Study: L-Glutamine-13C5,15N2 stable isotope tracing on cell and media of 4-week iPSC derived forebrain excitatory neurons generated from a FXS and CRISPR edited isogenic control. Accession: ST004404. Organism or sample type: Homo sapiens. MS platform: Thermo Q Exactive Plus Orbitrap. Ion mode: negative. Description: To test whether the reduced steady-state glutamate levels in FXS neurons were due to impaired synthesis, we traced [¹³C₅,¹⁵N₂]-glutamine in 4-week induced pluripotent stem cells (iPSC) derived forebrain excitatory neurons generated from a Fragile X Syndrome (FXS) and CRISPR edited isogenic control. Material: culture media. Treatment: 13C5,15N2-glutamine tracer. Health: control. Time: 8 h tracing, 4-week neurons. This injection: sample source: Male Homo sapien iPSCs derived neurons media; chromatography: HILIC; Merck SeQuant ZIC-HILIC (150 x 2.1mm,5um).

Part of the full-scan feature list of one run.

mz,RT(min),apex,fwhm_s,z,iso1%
148.051,2.48,2.7e6,6,1,9
130.040,2.48,2.6e6,6,1,8
157.051,2.48,2.5e6,6,1,8
118.040,2.48,2.5e6,6,-,-
120.056,2.48,2.5e6,45,1,7
134.035,2.48,2.4e6,6,1,10
171.067,2.48,2.3e6,6,1,10
136.051,2.48,2.3e6,6,-,-
105.045,2.48,2.3e6,43,-,-
122.035,2.48,2.1e6,6,-,-
92.024,2.48,2.1e6,10,-,-
133.051,2.48,2.0e6,6,-,-
121.051,2.48,2.0e6,45,-,-
163.062,2.48,1.9e6,6,-,-
159.067,2.48,1.8e6,6,-,-
186.078,2.48,1.7e6,6,-,-
150.066,2.48,1.6e6,45,-,-
123.055,2.48,1.5e6,61,-,-
147.067,2.48,1.5e6,6,-,-
175.062,2.48,1.5e6,6,-,-
124.050,2.48,1.4e6,43,-,-
107.024,2.48,1.4e6,6,-,-
107.043,2.48,1.4e6,6,1,10
90.008,2.48,1.4e6,6,-,-
81.044,2.48,1.3e6,65,-,-
121.040,2.48,1.2e6,9,-,-
189.077,2.48,1.2e6,6,-,-
82.040,2.48,1.2e6,65,-,-
172.062,2.48,1.2e6,6,-,-
198.078,2.48,1.1e6,6,-,-
162.066,2.48,1.1e6,9,-,-
144.056,2.48,1.1e6,6,-,-
110.035,2.48,1.1e6,10,-,-
149.046,2.48,1.0e6,6,-,-
187.062,2.48,1.0e6,6,-,-
177.077,2.48,9.8e5,6,-,-
95.024,2.48,9.4e5,10,-,-
173.082,2.48,8.8e5,6,-,-
93.008,2.48,8.8e5,10,-,-
146.035,2.48,8.7e5,6,-,-
146.071,2.48,8.6e5,59,-,-
173.046,2.48,8.5e5,6,-,-
202.073,2.48,8.4e5,6,-,-
108.019,2.48,8.4e5,10,-,-
216.089,2.48,8.0e5,6,-,-
161.046,2.48,8.0e5,6,-,-
116.024,2.48,7.9e5,6,-,-
213.089,2.48,7.7e5,6,-,-
106.040,2.81,1.4e7,19,-,-
101.060,2.89,3.8e6,41,-,-
166.053,2.91,1.1e6,124,-,-
106.040,3.03,1.3e7,10,-,-
91.029,3.03,2.1e6,32,-,-
353.049,3.08,1.2e6,21,1,22
121.028,3.10,4.9e6,29,1,8
106.040,3.20,9.0e6,6,-,-
126.935,3.22,1.2e6,23,-,-
106.040,3.30,1.3e7,9,-,-
183.066,3.32,1.7e6,19,1,9
106.040,3.49,9.0e6,6,-,-
87.044,3.51,8.8e5,38,-,-
91.029,3.56,2.1e6,6,-,-
83.024,3.59,3.4e6,7,-,-
106.040,3.71,1.6e7,6,-,-
145.051,3.71,3.1e6,7,1,8
131.035,3.71,2.4e6,7,1,6
91.029,3.71,2.3e6,59,-,-
130.040,3.71,1.8e6,7,1,9
118.040,3.71,1.7e6,7,1,7
157.051,3.71,1.6e6,7,1,7
171.067,3.71,1.6e6,7,1,8
159.067,3.71,1.2e6,7,-,-
186.078,3.71,1.0e6,7,1,11
90.008,3.71,1.0e6,7,-,-
175.062,3.71,9.5e5,7,-,-
144.056,3.71,7.7e5,7,-,-
162.022,3.90,8.0e5,32,1,12
136.051,4.05,1.0e6,6,-,-
94.979,4.29,3.1e6,110,-,-
218.103,4.36,2.3e7,42,-,-
136.051,4.36,9.8e5,6,-,-
106.040,4.38,1.2e7,13,-,-
73.028,4.38,8.1e5,32,-,-
219.106,4.41,2.1e6,40,1,9
437.215,4.43,9.4e5,27,-,-
136.051,4.50,1.1e6,9,-,-
166.053,4.67,9.1e5,10,-,-
91.029,4.70,1.7e6,10,-,-
94.989,4.70,9.5e5,25,-,-
164.071,4.79,7.6e6,16,1,10
89.023,4.79,4.7e6,7,-,-
328.046,4.84,8.4e6,29,1,11
91.029,4.89,1.8e6,29,-,-
92.024,4.89,9.8e5,22,-,-
94.979,4.96,4.3e6,40,-,-
89.023,5.01,9.2e6,17,1,4
411.057,5.01,1.0e6,10,1,14
196.072,5.15,5.6e6,24,1,9
83.024,5.15,2.3e6,10,-,-
107.035,5.22,4.8e6,6,-,-
